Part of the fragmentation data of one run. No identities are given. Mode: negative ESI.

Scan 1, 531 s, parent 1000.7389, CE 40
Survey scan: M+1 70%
74.0019 / 137,
78.9580 / 141,
114.9064 / 130,
204.1545 / 116,
279.2323 / 999,
300.9942 / 837,
710.3391 / 234,
761.9374 / 119,
1000.7384 / 670

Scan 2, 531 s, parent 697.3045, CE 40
64.0090 / 275,
112.9856 / 264,
166.9640 / 251,
300.9709 / 999,
301.0145 / 730

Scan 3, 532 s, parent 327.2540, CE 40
102.9479 / 365,
146.9385 / 315,
190.9301 / 211,
218.9914 / 59,
242.9872 / 62,
265.2541 / 310,
300.9781 / 328,
306.9826 / 76,
309.2430 / 384,
327.2547 / 999

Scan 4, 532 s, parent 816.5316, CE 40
59.9593 / 275,
219.8095 / 999,
221.8596 / 247,
226.7772 / 274,
279.2340 / 293,
300.9887 / 487,
462.1677 / 263

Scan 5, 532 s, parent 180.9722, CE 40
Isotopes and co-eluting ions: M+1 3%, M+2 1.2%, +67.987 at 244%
112.9844 / 999

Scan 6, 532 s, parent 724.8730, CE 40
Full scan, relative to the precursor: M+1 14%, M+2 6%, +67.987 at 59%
88.0708 / 106,
112.9855 / 231,
152.9966 / 135,
216.0393 / 999,
265.2187 / 146,
279.2354 / 221,
300.9798 / 171,
301.0116 / 148,
611.7819 / 100,
648.8090 / 102

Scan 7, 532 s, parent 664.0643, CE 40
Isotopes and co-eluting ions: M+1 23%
51.0323 / 254,
71.9982 / 260,
99.9951 / 273,
184.0427 / 301,
300.9970 / 999,
650.6760 / 271

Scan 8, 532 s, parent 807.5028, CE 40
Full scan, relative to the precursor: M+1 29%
124.8283 / 77,
255.2384 / 91,
300.9857 / 999,
390.9415 / 85,
645.1167 / 97,
713.4033 / 190

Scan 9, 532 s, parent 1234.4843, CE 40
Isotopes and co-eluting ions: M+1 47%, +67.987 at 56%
90.0948 / 207,
98.0400 / 238,
112.9840 / 225,
170.9233 / 218,
248.9606 / 320,
300.9671 / 513,
301.0085 / 999,
546.0063 / 204,
710.0511 / 412,
884.1985 / 205

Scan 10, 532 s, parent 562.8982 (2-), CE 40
112.9848 / 61,
253.0926 / 171,
254.0965 / 70,
277.2172 / 225,
279.2330 / 622,
280.2365 / 999,
290.9536 / 46,
300.9837 / 65,
502.2943 / 281,
516.3251 / 81

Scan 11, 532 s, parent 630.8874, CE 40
74.0532 / 217,
112.9853 / 431,
211.2414 / 217,
254.2121 / 236,
300.9685 / 830,
301.0122 / 999,
347.8647 / 227,
543.9782 / 297

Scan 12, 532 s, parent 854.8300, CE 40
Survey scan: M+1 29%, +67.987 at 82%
68.9474 / 115,
79.0801 / 121,
156.0932 / 108,
300.9850 / 999,
302.2719 / 121,
312.3130 / 112,
536.4042 / 122,
711.7300 / 378,
756.5471 / 118

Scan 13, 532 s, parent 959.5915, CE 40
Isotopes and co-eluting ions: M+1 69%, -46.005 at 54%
68.0616 / 189,
288.3412 / 215,
300.9915 / 999,
577.5370 / 280

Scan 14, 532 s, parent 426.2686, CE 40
112.9858 / 367,
197.1826 / 104,
222.9632 / 186,
223.7998 / 111,
300.9889 / 810,
318.2852 / 190,
365.0993 / 121,
426.2668 / 999

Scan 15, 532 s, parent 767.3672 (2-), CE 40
168.0421 / 38,
277.2173 / 36,
279.2329 / 999,
280.2364 / 655

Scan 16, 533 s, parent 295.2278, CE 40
59.0126 / 308,
102.9880 / 76,
114.9887 / 93,
130.9826 / 577,
158.9776 / 908,
226.9685 / 141,
254.9869 / 59,
274.9949 / 74,
277.2194 / 69,
295.2278 / 999

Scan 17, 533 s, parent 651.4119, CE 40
115.9031 / 215,
174.9573 / 770,
242.9469 / 357,
247.1814 / 262,
298.8696 / 282,
300.9942 / 999,
365.1258 / 247

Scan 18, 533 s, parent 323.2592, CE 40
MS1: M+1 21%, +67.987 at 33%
178.9946 / 43,
216.9909 / 59,
235.0034 / 48,
254.9290 / 44,
262.9958 / 57,
283.0055 / 63,
300.9852 / 340,
302.9906 / 66,
303.1860 / 45,
323.2592 / 999

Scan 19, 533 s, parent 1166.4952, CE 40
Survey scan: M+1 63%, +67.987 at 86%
112.9854 / 200,
116.8391 / 138,
121.8945 / 122,
164.9934 / 105,
216.9697 / 123,
300.9915 / 999,
306.0790 / 147,
581.1587 / 125,
622.4470 / 114,
709.8540 / 245

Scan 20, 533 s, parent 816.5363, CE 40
59.0128 / 171,
279.2342 / 221,
300.9974 / 999,
310.8473 / 145,
710.3411 / 335

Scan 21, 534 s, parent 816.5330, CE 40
108.0634 / 144,
300.9813 / 999,
680.6749 / 206,
709.6146 / 353

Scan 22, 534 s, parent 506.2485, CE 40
77.0971 / 94,
78.9585 / 323,
152.9960 / 199,
196.0386 / 147,
241.2171 / 940,
265.1524 / 84,
279.2329 / 853,
281.2474 / 186,
300.9859 / 506,
438.2625 / 999

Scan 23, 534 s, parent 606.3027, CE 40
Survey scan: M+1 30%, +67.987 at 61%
112.9850 / 223,
113.8782 / 179,
158.1811 / 185,
162.0698 / 187,
201.2043 / 166,
300.9735 / 999,
301.0162 / 463

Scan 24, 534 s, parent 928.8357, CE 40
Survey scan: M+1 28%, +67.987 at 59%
82.9926 / 258,
194.9509 / 294,
216.2759 / 999,
300.9826 / 627,
467.5167 / 307,
611.3281 / 348,
649.3198 / 291,
699.8283 / 386

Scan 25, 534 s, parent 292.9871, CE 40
89.0232 / 999,
96.9590 / 698,
157.0110 / 518,
212.9977 / 93,
213.8036 / 893,
213.8301 / 295,
225.1863 / 384,
233.1998 / 99,
252.9921 / 175,
292.9892 / 233

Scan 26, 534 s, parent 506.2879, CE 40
78.9585 / 403,
152.9968 / 165,
196.0399 / 116,
241.2167 / 999,
279.2331 / 988,
281.2468 / 200,
300.9681 / 320,
301.0112 / 433,
438.2606 / 857,
506.2921 / 751

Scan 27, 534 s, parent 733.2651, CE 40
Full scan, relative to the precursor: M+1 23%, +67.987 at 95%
105.9766 / 471,
117.9042 / 485,
234.7364 / 448,
262.8271 / 537,
300.9701 / 999,
301.0087 / 941,
417.7021 / 635,
702.7908 / 569

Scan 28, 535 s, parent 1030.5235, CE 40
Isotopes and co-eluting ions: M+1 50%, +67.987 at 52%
74.9294 / 75,
112.9857 / 260,
121.9007 / 77,
215.1016 / 999,
300.9797 / 249,
570.2015 / 90,
998.6459 / 85

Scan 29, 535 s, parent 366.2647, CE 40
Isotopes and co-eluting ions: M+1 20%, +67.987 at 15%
74.0235 / 398,
104.0349 / 83,
158.0341 / 38,
290.2510 / 53,
298.2467 / 189,
300.9828 / 337,
304.2690 / 126,
318.2490 / 152,
336.2544 / 279,
366.2662 / 999

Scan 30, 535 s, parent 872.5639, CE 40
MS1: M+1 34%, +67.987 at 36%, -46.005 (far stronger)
60.9591 / 84,
213.8029 / 999,
213.8294 / 474,
298.6807 / 85,
300.9854 / 431,
352.9920 / 81,
438.1165 / 90,
804.5790 / 87

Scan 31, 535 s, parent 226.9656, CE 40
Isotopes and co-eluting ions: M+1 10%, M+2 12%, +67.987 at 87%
86.9936 / 95,
102.9877 / 144,
114.9876 / 181,
130.9826 / 829,
142.9913 / 110,
158.9778 / 999,
178.9946 / 92,
206.9900 / 88,
214.8532 / 126,
214.8795 / 192

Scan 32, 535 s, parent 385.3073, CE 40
112.9845 / 999,
180.9723 / 155,
248.9603 / 134,
385.3072 / 44

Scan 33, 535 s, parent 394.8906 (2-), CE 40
62.4790 / 118,
102.9477 / 767,
112.9856 / 156,
146.9376 / 999,
190.9279 / 919,
258.9202 / 210,
300.9675 / 188,
301.0102 / 262,
326.1924 / 204,
326.2829 / 195

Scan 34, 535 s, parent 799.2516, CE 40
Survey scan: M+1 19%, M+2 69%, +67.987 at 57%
59.9850 / 257,
144.8478 / 253,
300.9712 / 999,
301.0144 / 706,
426.0007 / 234,
654.1541 / 302,
710.5038 / 523,
710.6263 / 356

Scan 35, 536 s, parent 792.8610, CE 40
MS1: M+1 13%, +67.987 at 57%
62.4618 / 62,
62.4651 / 121,
118.8093 / 62,
198.4337 / 67,
213.3678 / 77,
213.3820 / 351,
213.4070 / 999,
213.4575 / 82,
300.9680 / 142,
301.0127 / 206

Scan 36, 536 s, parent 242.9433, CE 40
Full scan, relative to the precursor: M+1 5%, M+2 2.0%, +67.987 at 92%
118.9651 / 142,
146.9603 / 731,
160.9761 / 34,
174.9554 / 999,
214.8216 / 52

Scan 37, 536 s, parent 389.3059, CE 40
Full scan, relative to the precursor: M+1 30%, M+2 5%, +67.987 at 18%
81.0340 / 18,
216.9019 / 131,
247.1726 / 22,
288.9944 / 17,
300.9771 / 25,
302.9882 / 17,
303.2380 / 58,
319.2323 / 37,
371.2955 / 153,
389.3068 / 999

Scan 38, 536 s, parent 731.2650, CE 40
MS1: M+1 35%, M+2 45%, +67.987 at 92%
102.9151 / 251,
234.0204 / 293,
254.8212 / 280,
279.2355 / 260,
300.9863 / 999,
510.9998 / 264,
581.8937 / 259,
647.0997 / 260

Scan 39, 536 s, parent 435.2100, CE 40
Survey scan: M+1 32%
70.0116 / 17,
78.9583 / 23,
112.9849 / 18,
167.0871 / 167,
205.1626 / 54,
300.9884 / 76,
367.2763 / 24,
398.8672 / 17,
419.1870 / 49,
435.2107 / 999

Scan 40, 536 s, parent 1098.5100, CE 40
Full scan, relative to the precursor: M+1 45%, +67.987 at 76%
112.9854 / 383,
181.1067 / 271,
250.3022 / 261,
300.9677 / 637,
301.0106 / 999,
655.3006 / 280,
669.5044 / 259,
709.9667 / 572,
714.5317 / 282,
742.9973 / 281

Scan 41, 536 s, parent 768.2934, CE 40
78.9578 / 154,
112.9859 / 41,
168.0447 / 43,
279.2010 / 40,
279.2331 / 999,
280.2365 / 397,
281.2486 / 692,
300.9695 / 60,
301.0131 / 44

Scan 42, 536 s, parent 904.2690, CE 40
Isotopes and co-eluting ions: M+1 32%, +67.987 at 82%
68.0524 / 219,
85.9136 / 202,
300.9658 / 650,
301.0087 / 999,
523.9879 / 225,
619.6387 / 186,
710.0275 / 457,
710.1590 / 245

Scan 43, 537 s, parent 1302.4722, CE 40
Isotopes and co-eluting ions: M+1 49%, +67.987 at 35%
300.9567 / 846,
301.0140 / 999,
394.9924 / 277,
714.2233 / 370,
947.3973 / 274

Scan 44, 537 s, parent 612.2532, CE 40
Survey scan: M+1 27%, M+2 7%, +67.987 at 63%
61.9294 / 54,
78.9584 / 163,
140.0117 / 55,
196.0383 / 117,
279.2332 / 863,
300.9783 / 302,
476.2778 / 999,
544.2631 / 296,
550.0571 / 54

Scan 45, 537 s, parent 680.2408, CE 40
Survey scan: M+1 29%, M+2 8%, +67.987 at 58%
70.9074 / 124,
78.9584 / 167,
112.9854 / 258,
140.0129 / 123,
196.0389 / 138,
279.2319 / 830,
301.0020 / 720,
476.2807 / 999,
544.2682 / 239,
627.8331 / 140

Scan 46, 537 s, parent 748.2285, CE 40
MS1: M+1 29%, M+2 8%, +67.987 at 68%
78.9584 / 146,
112.9848 / 147,
255.2347 / 224,
279.2352 / 312,
280.2391 / 156,
300.9845 / 999,
390.1508 / 148,
476.2820 / 274,
544.2733 / 184,
711.5790 / 359

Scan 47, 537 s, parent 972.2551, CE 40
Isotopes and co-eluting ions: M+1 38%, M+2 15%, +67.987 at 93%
158.0036 / 187,
168.8918 / 205,
248.9642 / 180,
300.9420 / 197,
300.9952 / 999,
301.0535 / 208,
711.6880 / 216,
809.8212 / 198

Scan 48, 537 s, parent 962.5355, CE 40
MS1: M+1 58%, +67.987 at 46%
75.0466 / 147,
112.9858 / 568,
200.9592 / 136,
239.8043 / 141,
301.0006 / 999,
451.3410 / 153,
483.0482 / 156,
710.6058 / 165,
797.2335 / 171

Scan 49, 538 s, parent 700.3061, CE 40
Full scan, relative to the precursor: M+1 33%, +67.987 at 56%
70.9951 / 89,
112.9846 / 999,
140.0349 / 86,
171.9158 / 79,
178.0263 / 92,
180.9742 / 111,
185.0357 / 85,
215.9312 / 184,
215.9564 / 722,
300.9887 / 260

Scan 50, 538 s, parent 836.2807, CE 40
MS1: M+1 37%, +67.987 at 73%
112.9856 / 207,
214.2289 / 999,
214.2551 / 958,
286.7897 / 137,
300.9788 / 440,
634.6316 / 127

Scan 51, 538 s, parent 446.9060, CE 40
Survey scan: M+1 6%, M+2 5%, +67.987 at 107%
118.9660 / 38,
146.9602 / 460,
174.9554 / 999,
174.9793 / 35,
186.9398 / 38,
242.9429 / 501,
300.9674 / 44,
301.0089 / 83,
310.9346 / 69

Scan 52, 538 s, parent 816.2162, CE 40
131.8368 / 217,
138.9312 / 186,
213.9201 / 189,
279.2346 / 260,
300.9725 / 999,
301.0154 / 572,
304.3180 / 199,
509.0760 / 231,
709.5596 / 475

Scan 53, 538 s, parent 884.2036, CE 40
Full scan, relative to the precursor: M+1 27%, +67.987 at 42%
112.9855 / 247,
125.9453 / 258,
191.0519 / 239,
300.9433 / 397,
301.0041 / 999,
471.0079 / 222,
595.0519 / 244

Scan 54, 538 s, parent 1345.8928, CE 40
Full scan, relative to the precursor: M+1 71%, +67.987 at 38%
117.0302 / 142,
203.0379 / 149,
279.2329 / 999,
300.9796 / 641,
504.3097 / 315,
766.5416 / 413

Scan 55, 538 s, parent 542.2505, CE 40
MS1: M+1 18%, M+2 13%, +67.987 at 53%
78.9578 / 606,
96.9690 / 57,
152.9948 / 895,
174.9787 / 59,
262.0127 / 67,
279.2365 / 66,
280.0243 / 77,
301.0075 / 78,
455.2254 / 94,
542.2498 / 999

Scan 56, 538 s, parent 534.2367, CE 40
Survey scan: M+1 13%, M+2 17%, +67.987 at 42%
78.9578 / 215,
140.0125 / 91,
152.9963 / 39,
196.0398 / 93,
279.2327 / 999,
300.9956 / 325,
338.0489 / 36,
476.2782 / 646,
534.2367 / 528

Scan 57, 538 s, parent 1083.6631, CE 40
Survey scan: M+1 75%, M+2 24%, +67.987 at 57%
107.0574 / 118,
145.1637 / 125,
279.2368 / 422,
298.2452 / 137,
300.9384 / 118,
300.9985 / 999,
493.0145 / 133,
504.3164 / 374,
564.3357 / 131,
710.0364 / 329

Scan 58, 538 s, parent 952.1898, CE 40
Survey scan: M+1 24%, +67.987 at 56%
300.9955 / 999,
592.9636 / 122,
619.0439 / 96,
711.4082 / 312,
913.9318 / 102

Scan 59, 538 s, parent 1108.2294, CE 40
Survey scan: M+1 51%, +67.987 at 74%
112.9855 / 131,
114.0141 / 95,
116.8694 / 109,
209.7520 / 95,
214.7681 / 999,
214.7930 / 213,
293.2555 / 99,
300.9909 / 316,
310.8075 / 102,
558.9078 / 99

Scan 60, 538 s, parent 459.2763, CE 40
98.0006 / 229,
99.0082 / 175,
133.0313 / 71,
161.0254 / 238,
213.9142 / 999,
279.2322 / 406,
299.2031 / 129,
300.9993 / 262,
399.2182 / 498,
459.2735 / 365

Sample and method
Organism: Triticum aestivum
Mass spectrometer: Thermo Q Exactive HF-X Orbitrap
Run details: material: grain; extract: 80% methanol; method: negative polarity, C18; strain: Zhoumai 22; sample source: wheat grains; chromatography: Reversed phase; Thermo Hypersil GOLD C18 (100 x 2.1mm, 1.9um)
Title: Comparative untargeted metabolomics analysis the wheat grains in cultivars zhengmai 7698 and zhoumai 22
